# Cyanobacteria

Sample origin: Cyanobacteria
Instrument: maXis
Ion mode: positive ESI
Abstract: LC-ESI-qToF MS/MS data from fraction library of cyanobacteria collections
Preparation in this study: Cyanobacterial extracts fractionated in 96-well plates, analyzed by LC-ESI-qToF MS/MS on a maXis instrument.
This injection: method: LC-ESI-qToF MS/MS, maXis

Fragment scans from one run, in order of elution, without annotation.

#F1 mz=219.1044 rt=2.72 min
108.049:19 116.852:20 125.993:21 127.074:26 132.940:21 133.059:18 133.103:27 134.957:74 138.010:20 140.068:26 140.997:49 146.060:25 149.972:22 155.030:19 157.099:28 158.040:22 159.010:19 162.980:27 165.026:19 169.914:25 176.988:19 178.947:38 179.025:28 180.947:40 183.058:35 185.033:19 187.909:21 189.128:22 196.052:25 197.048:19 217.104:100

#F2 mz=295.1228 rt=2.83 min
98.974:9 101.005:8 109.100:8 121.065:8 135.083:9 135.122:11 142.116:10 144.094:10 145.063:15 146.045:10 154.070:9 160.132:22 164.069:9 167.090:9 167.137:8 194.078:12 201.964:8 203.089:15 207.038:9 213.093:8 214.090:8 217.086:10 217.975:9 219.099:100 219.143:12 220.101:21 233.090:8 243.014:8 248.034:9 249.092:9 254.120:10 261.107:9 271.082:9 293.175:15 293.207:19 293.245:13

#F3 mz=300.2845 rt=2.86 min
117.070:36 125.095:32 140.143:55 156.107:39 161.097:33 162.974:100 163.005:34 171.084:37 174.104:32 193.065:35 195.058:35 209.152:35 218.066:50 219.097:46 220.104:61 221.046:57 221.104:33 223.092:37 237.078:38 239.228:61 240.990:65 253.116:37 257.250:42 262.117:63 262.165:33 270.113:35 283.181:31 290.098:35 293.085:31

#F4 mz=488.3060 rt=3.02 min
111.040:69 121.067:84 121.102:75 135.046:70 149.043:87 154.043:73 155.112:92 157.051:70 171.084:100 179.038:67 202.094:91 203.145:67 208.111:86 209.131:91 228.967:80 235.091:70 243.116:72 269.041:70 274.088:70 295.174:80 331.660:69 352.050:70 381.134:77 392.169:77 398.246:84 409.139:77 414.296:98 425.185:73 427.227:69 430.715:89 442.164:83 450.164:69 464.292:92 470.287:78 471.223:70 486.189:72

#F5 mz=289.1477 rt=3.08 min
102.057:47 127.039:51 137.056:46 137.093:45 142.085:51 145.102:61 147.081:56 157.101:47 159.079:47 163.079:90 165.067:48 169.111:50 170.107:49 176.060:50 179.084:50 199.163:47 209.078:54 213.146:72 215.146:48 217.077:52 219.123:52 222.061:62 229.119:100 230.120:46 231.014:47 231.137:69 234.109:52 234.173:49 243.154:45 251.742:56 253.230:48 255.176:57 257.120:52 257.149:49 287.124:61 287.312:49

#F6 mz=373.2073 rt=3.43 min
72.090:9 131.081:13 150.065:12 151.070:13 152.046:12 159.117:9 165.059:13 179.066:14 187.037:9 188.077:12 190.096:23 191.068:74 192.066:13 195.110:12 209.143:9 227.142:13 228.147:33 229.120:77 230.119:12 231.101:69 232.107:20 239.114:9 246.126:24 268.143:20 269.151:31 270.151:23 286.154:44 287.126:22 287.160:18 293.218:11 312.968:10 327.156:100 355.190:41 356.192:11 371.147:14 371.187:34

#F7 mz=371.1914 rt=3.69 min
129.072:12 131.090:19 136.984:12 148.090:12 149.099:23 170.114:13 184.082:13 192.029:12 210.192:12 216.916:12 217.121:12 231.099:14 232.114:12 243.097:12 247.102:18 263.062:14 267.139:14 268.135:14 268.261:100 268.296:12 269.123:12 269.270:12 283.097:13 284.137:29 285.124:25 289.182:12 299.206:18 307.210:13 311.195:11 325.142:56 326.141:36 331.196:13 339.190:20 350.145:14 353.169:20 369.167:18

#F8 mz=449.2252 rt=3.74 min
109.900:12 117.037:10 124.051:11 136.991:10 147.040:11 173.021:12 178.099:15 179.066:25 187.081:12 219.101:100 245.112:18 260.062:11 263.127:24 277.105:39 278.112:14 279.190:10 291.118:22 297.138:16 313.130:11 317.135:24 329.177:12 331.153:19 339.144:15 343.149:17 345.165:33 369.163:27 371.181:52 385.158:14 397.194:12 403.176:40 404.185:12 405.167:14 415.208:42 416.214:21 447.229:12 449.219:40

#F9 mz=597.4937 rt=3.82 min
107.091:8 153.091:7 161.093:7 164.041:5 189.128:5 229.160:6 231.023:7 245.132:6 247.164:5 263.117:5 269.029:6 273.082:5 308.185:6 308.223:12 310.235:100 311.173:6 311.241:31 317.144:6 328.248:5 355.192:4 366.145:5 399.690:6 464.219:7 505.311:5 510.060:5 540.268:5 541.119:6 580.384:6 595.314:5

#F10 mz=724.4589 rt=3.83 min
59.939:6 151.071:5 161.017:6 222.892:6 242.084:6 279.077:6 285.147:5 291.198:5 295.062:5 311.088:6 313.074:5 326.214:5 335.109:5 357.208:9 369.078:5 373.171:5 375.218:6 391.181:5 394.194:5 404.162:6 405.211:5 433.110:5 434.114:5 437.194:100 438.082:6 438.198:40 439.199:16 445.280:6 450.186:5 554.159:5 569.082:5 614.727:6 629.395:5 643.381:6 689.093:6 721.185:5

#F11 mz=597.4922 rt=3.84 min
105.066:4 177.131:6 187.154:5 191.071:4 193.098:5 196.024:4 207.102:4 215.143:4 230.095:6 242.069:5 244.144:4 253.027:4 254.089:5 256.088:5 268.161:5 288.260:5 292.952:6 294.112:4 307.179:5 308.114:4 309.830:6 310.151:4 310.236:100 311.240:29 312.241:11 319.231:5 335.185:4 352.267:4 373.157:5 396.235:4 438.135:4 501.810:5 575.671:4 576.325:4 581.338:4 595.157:5

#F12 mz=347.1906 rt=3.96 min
119.081:15 135.080:20 137.101:14 143.082:14 145.102:15 149.096:30 152.078:14 159.081:28 159.117:14 160.994:19 165.085:19 167.063:14 185.094:14 191.073:14 193.082:44 195.117:22 205.118:19 211.118:20 219.108:15 227.116:14 233.112:100 235.133:20 246.121:31 247.129:56 248.139:18 249.114:25 250.129:17 289.147:49 298.115:15 304.138:14 305.076:14 311.133:14 314.198:14 315.194:22 330.215:21 332.190:23

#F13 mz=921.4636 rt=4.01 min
123.044:98 207.142:100 213.133:57 229.923:98 245.134:66 246.129:77 265.177:66 294.053:69 301.086:92 307.371:61 311.066:80 315.105:79 315.137:61 327.148:89 350.197:62 382.284:84 423.152:61 427.145:72 441.169:62 511.233:64 518.898:85 528.238:79 614.371:61 637.317:59 641.237:69 677.976:97 719.464:57 740.304:59 756.200:61 774.257:61 789.980:70 850.733:66 863.441:59 867.299:59 919.473:64

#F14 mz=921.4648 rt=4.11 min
166.028:33 233.121:33 247.098:35 254.937:34 275.101:41 277.099:34 291.116:33 297.140:39 315.088:35 317.091:34 342.199:39 342.917:34 343.127:39 358.152:44 362.895:36 425.157:34 434.228:34 453.947:41 471.131:38 481.197:37 521.218:56 527.223:43 545.949:35 565.963:43 575.308:34 579.336:38 593.183:33 593.251:37 600.651:52 613.306:36 642.155:34 665.276:34 677.971:73 789.991:100 902.942:35 917.457:36

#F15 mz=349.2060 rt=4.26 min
91.066:31 133.102:24 145.106:22 147.081:28 161.052:23 168.090:25 171.219:26 181.076:25 183.125:26 192.117:30 193.085:58 198.136:25 227.890:28 230.191:23 233.117:24 235.131:100 236.132:25 246.126:23 247.072:25 248.140:23 250.162:22 274.893:23 275.084:24 275.203:25 279.179:27 280.114:23 291.160:40 297.183:30 298.208:27 299.202:24 300.304:25 309.226:23 315.195:26 329.176:30 347.146:28 347.183:63

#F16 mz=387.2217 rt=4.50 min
97.969:7 109.113:8 139.013:8 145.097:7 153.052:20 154.063:8 157.996:15 160.013:9 173.055:8 179.062:10 185.026:7 186.129:7 195.114:7 198.032:9 211.860:9 220.105:9 225.129:7 242.177:8 260.137:10 289.142:9 291.163:8 301.142:59 302.144:11 309.149:7 310.947:8 315.178:8 321.179:7 326.310:8 327.188:13 341.167:7 342.044:8 356.038:10 369.204:20 371.206:11 385.233:100 385.286:8

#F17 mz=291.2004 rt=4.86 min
105.066:43 123.081:43 133.100:34 137.095:46 142.129:47 145.108:51 147.117:42 148.082:43 155.110:47 157.112:37 160.137:82 167.039:35 169.100:39 179.030:43 181.105:39 184.072:37 193.048:39 195.071:36 206.952:44 208.038:37 213.066:40 220.928:41 223.007:53 230.157:57 243.060:35 247.176:43 249.188:35 251.089:40 254.202:39 255.174:36 273.186:39 273.214:57 275.159:37 289.081:66 289.179:100 289.208:66

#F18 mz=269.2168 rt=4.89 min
91.055:6 95.086:8 99.077:7 109.101:6 111.081:6 113.058:6 113.097:7 121.098:12 125.095:15 131.085:7 133.103:9 135.085:7 135.120:6 137.129:6 138.101:7 139.112:6 141.128:21 147.117:7 151.017:8 151.115:6 155.106:100 156.109:10 157.083:6 169.117:8 174.939:8 191.180:10 195.177:7 205.197:13 223.205:32 224.206:14 233.188:11 239.071:7 245.057:9 251.201:61 252.205:15 259.090:6

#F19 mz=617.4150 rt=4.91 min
103.986:8 145.026:19 154.095:6 159.075:7 165.049:6 169.020:8 187.069:11 188.079:12 190.092:7 198.071:8 208.096:7 211.067:7 213.026:7 217.079:11 229.082:19 233.138:6 257.108:6 307.161:8 309.208:7 313.105:6 315.200:6 327.180:7 331.186:100 332.184:26 333.206:10 345.188:7 346.990:7 347.123:6 362.151:7 364.070:8 368.213:6 405.206:7 438.184:7 476.906:7 567.220:7 614.444:7

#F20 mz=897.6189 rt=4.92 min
181.055:12 195.066:6 211.064:61 212.066:34 217.079:11 225.078:9 229.074:55 231.097:8 233.075:7 241.076:9 243.091:15 247.084:16 248.089:10 307.159:100 308.165:11 309.169:8 323.156:9 325.169:63 326.172:13 331.186:7 341.172:6 343.179:28 344.181:6 355.176:7 371.156:7 383.175:27 384.179:12 479.272:37 480.267:17 575.365:9 576.366:7 611.383:98 612.384:33 613.391:12 613.768:7 615.354:8

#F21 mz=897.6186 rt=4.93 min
155.943:7 181.057:7 199.065:12 211.065:92 212.066:17 229.074:54 230.077:9 232.088:7 243.089:11 257.066:7 261.833:8 307.159:87 308.161:35 313.172:7 324.157:9 325.168:95 326.169:18 331.189:20 343.175:30 363.068:10 371.174:9 383.174:38 384.174:13 479.264:42 480.273:10 497.264:10 501.256:8 575.367:7 576.378:10 589.358:7 593.355:8 611.384:100 612.386:43 613.386:12 616.349:10 617.394:9

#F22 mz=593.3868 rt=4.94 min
149.092:13 207.099:15 211.067:2 291.193:4 292.199:2 307.159:7 308.161:2 309.204:100 310.208:14 311.210:3 325.170:4

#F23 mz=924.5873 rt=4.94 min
205.093:8 211.063:30 219.007:8 225.890:7 229.071:10 258.952:7 305.120:7 307.160:34 308.160:14 313.167:7 325.168:13 326.173:9 339.161:11 344.184:7 357.146:63 367.156:7 391.258:7 479.266:14 509.106:7 523.234:10 524.249:16 541.247:9 611.385:7 612.376:8 619.318:9 620.331:7 634.362:11 637.344:12 639.379:23 643.362:29 677.267:7 677.966:9 921.651:7 922.007:100 922.158:7 923.010:23

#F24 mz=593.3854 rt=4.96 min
76.105:2 127.115:2 149.094:3 150.100:4 151.105:2 155.107:4 165.059:2 179.070:3 197.109:2 207.100:30 208.102:7 211.065:2 225.000:2 229.074:3 235.128:2 241.997:3 247.082:2 247.968:2 287.139:2 291.196:3 301.143:2 304.248:2 307.159:10 309.156:2 309.204:100 310.206:22 315.098:2 325.167:7 343.173:6 383.169:2 421.178:2 479.262:5 480.276:3 550.206:2 591.332:3

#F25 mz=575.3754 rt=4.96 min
138.961:4 145.099:4 183.065:4 207.067:3 207.098:4 211.070:3 215.008:4 230.995:4 277.128:3 289.176:4 290.155:3 290.772:3 291.193:100 292.193:14 293.218:6 295.085:4 307.154:7 309.202:16 313.269:4 325.157:2 326.170:3 331.289:3 378.279:4 389.202:4 405.162:3 435.178:3 475.113:3 489.205:3 501.078:3 507.146:3 527.460:4 533.216:4 557.324:3 558.377:3 573.344:4 575.371:3

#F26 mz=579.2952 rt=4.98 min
70.071:3 81.037:4 130.999:4 141.012:4 153.064:3 173.062:5 186.072:4 200.124:6 207.101:10 212.071:3 237.087:4 266.858:4 277.134:4 291.192:100 292.196:22 301.184:3 303.194:4 309.206:4 310.204:8 313.218:5 337.100:4 339.120:5 343.031:5 353.268:5 367.030:4 376.887:3 387.998:4 398.114:4 398.182:5 445.320:4 457.804:4 474.046:3 488.238:5 517.262:5 555.620:4 577.373:3

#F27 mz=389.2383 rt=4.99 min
134.835:8 149.090:11 163.071:7 167.031:7 175.092:8 181.017:9 181.060:6 205.084:7 207.099:68 207.137:7 208.103:23 232.173:7 247.163:7 260.141:12 277.134:6 279.152:7 281.021:11 291.193:29 292.125:12 299.133:7 301.144:10 301.174:9 307.157:10 309.206:100 309.313:8 310.201:24 311.205:6 325.170:11 332.170:8 345.179:6 349.173:8 350.006:6 363.008:8 369.191:20 386.243:9 387.196:7

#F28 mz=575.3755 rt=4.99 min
165.126:5 207.104:6 211.055:5 212.062:5 227.032:4 235.212:6 240.239:5 252.087:6 261.988:4 264.141:6 287.321:4 289.031:5 291.071:5 291.194:100 292.200:24 292.237:4 299.170:5 301.125:7 309.201:3 310.199:5 325.171:5 331.279:6 343.187:4 347.034:5 349.165:7 353.266:4 360.165:4 370.060:5 391.176:5 403.189:4 420.907:5 458.294:4 560.265:4 573.823:6

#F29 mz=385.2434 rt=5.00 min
95.956:2 135.078:2 138.071:2 149.060:2 155.104:3 157.088:3 163.079:2 181.051:2 183.100:3 188.119:2 195.100:2 203.060:2 207.100:34 208.105:4 223.110:2 229.132:2 241.118:3 244.144:2 255.130:2 261.119:2 271.997:2 286.142:2 287.055:2 291.189:4 299.123:5 301.150:2 309.204:100 310.207:20 326.346:2 335.221:2 340.162:2 343.172:3 347.064:3 349.311:2 383.219:9 385.238:10

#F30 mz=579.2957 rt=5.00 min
50.906:4 102.026:4 146.009:4 182.081:4 193.001:5 207.100:5 207.144:4 209.053:4 245.047:4 267.177:4 279.179:5 291.193:100 291.285:5 292.196:27 293.203:5 308.138:4 309.204:15 310.211:4 313.174:8 332.203:4 336.151:4 341.039:4 353.267:4 353.309:4 356.169:9 369.746:4 432.165:4 451.296:4 463.297:5 467.293:4 479.273:4 485.217:4 543.277:4 561.212:4 563.232:4 577.213:4

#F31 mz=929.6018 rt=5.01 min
203.131:7 211.060:7 283.261:8 303.121:9 308.164:8 325.175:10 337.169:7 339.168:13 357.148:100 358.069:8 358.147:11 358.189:10 359.149:15 375.160:13 377.095:8 392.184:7 437.189:7 450.091:8 461.136:8 479.260:10 481.275:8 502.206:7 557.240:9 575.350:8 580.387:7 601.275:8 621.365:8 623.381:7 638.362:7 639.371:20 641.372:9 643.365:36 644.368:17 646.354:11 661.348:18 686.315:7

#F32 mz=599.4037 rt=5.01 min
132.081:6 137.063:6 149.095:12 199.148:6 207.099:74 208.102:35 209.099:7 215.067:6 230.088:7 231.089:5 247.163:6 248.257:6 259.132:10 264.973:5 269.220:5 298.176:5 299.040:5 309.203:98 310.207:100 311.206:22 312.213:11 313.174:50 314.185:9 315.211:6 326.170:6 332.200:5 335.218:14 349.199:7 350.167:6 359.173:5 385.204:6 395.680:6 481.310:6 499.249:6 596.468:5 597.251:6

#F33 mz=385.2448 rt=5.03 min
96.067:5 121.102:4 135.119:5 145.044:4 149.018:5 177.130:4 187.113:5 195.091:5 205.087:5 207.098:62 208.105:8 209.912:4 211.070:5 229.070:5 239.106:5 256.103:4 256.215:5 269.197:4 271.134:5 287.132:5 291.194:5 299.126:5 307.163:4 309.203:100 310.206:24 316.227:6 324.676:5 325.167:5 341.168:5 342.209:5 344.203:5 360.158:5 369.184:5 382.264:5 383.168:9 383.218:8

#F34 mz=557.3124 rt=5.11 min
95.086:6 99.090:9 137.135:9 145.103:6 145.120:8 155.005:7 164.842:7 165.154:8 173.036:8 179.038:8 209.001:9 221.044:6 221.234:6 239.235:52 240.239:9 245.155:6 257.244:14 288.915:8 307.122:8 313.275:100 314.277:29 315.276:14 331.283:66 332.290:21 333.284:8 355.144:7 357.155:6 367.197:8 388.193:8 443.243:6 465.241:6 466.258:6 481.807:6 528.506:8 539.290:4 555.244:6

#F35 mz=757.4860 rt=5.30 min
177.049:51 185.055:58 226.956:51 271.144:58 283.167:51 288.006:55 317.111:64 327.234:60 338.267:49 346.085:78 350.192:51 361.239:56 362.132:53 363.140:53 363.215:55 365.126:100 371.191:67 371.236:53 373.148:52 381.230:52 383.245:75 384.236:86 385.223:56 388.256:55 395.410:56 399.206:53 404.961:55 417.229:51 441.222:64 484.866:52 555.310:53 584.238:51 633.448:52 634.044:52 682.092:55 711.053:60

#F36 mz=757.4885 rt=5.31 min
109.098:78 167.065:82 179.075:91 188.059:65 190.098:82 226.947:78 259.135:100 292.907:73 293.108:69 311.203:65 315.126:67 315.193:84 331.152:75 335.217:84 363.206:69 364.213:87 365.134:85 371.163:69 383.212:75 384.228:67 400.218:75 408.888:82 440.203:95 485.199:67 540.742:73 549.235:89 557.886:67 653.286:67 663.345:67 668.337:78 669.176:75 696.351:78 714.294:67 739.344:75 754.514:76 755.235:84

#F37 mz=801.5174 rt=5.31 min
173.096:71 181.049:68 221.074:66 226.952:73 234.118:82 254.098:75 259.127:71 269.047:79 270.119:71 285.059:73 291.125:89 298.066:86 351.135:80 354.069:82 371.184:100 381.199:77 391.124:75 407.192:79 411.120:75 443.294:71 446.135:68 447.233:80 482.179:77 489.258:80 530.875:84 543.226:68 568.225:68 619.080:82 620.219:73 642.350:79 666.660:71 674.789:77 679.906:68 753.099:73 789.442:84 799.516:73

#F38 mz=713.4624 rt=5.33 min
123.042:50 135.048:41 158.952:47 183.996:46 226.965:41 227.088:100 243.128:42 249.157:42 259.106:41 267.128:70 281.188:41 282.973:42 288.125:42 298.166:54 303.111:51 317.221:41 321.135:44 336.256:41 339.200:53 340.143:47 355.162:64 363.242:42 365.701:46 376.960:43 401.229:81 402.263:51 418.676:51 532.215:44 557.695:53 612.275:50 631.791:51 633.233:53 637.909:49 646.391:51 652.259:56 711.358:57

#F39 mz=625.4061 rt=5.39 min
172.113:59 188.895:62 204.031:55 221.097:61 235.029:58 253.990:59 258.293:77 283.103:53 288.922:58 323.054:67 324.210:56 331.188:70 332.181:62 342.117:58 352.674:77 356.406:53 356.898:100 367.034:67 373.164:58 376.207:56 402.227:59 433.991:68 455.185:56 470.832:56 485.708:62 488.897:73 502.174:76 540.641:56 553.230:53 561.259:59 565.203:80 567.201:74 570.381:58 578.217:53 605.332:55 623.173:47

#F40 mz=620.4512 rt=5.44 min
112.990:84 133.096:76 135.054:66 147.076:83 166.096:97 179.043:64 196.032:64 216.180:88 222.060:90 233.184:79 234.187:71 252.280:67 294.247:88 311.118:86 348.321:69 351.215:74 352.232:84 386.701:100 393.095:78 407.247:62 408.179:67 437.060:64 452.166:67 463.785:90 483.014:69 485.155:81 509.092:66 526.071:74 544.525:60 567.836:72 593.288:71 603.397:100 606.419:62
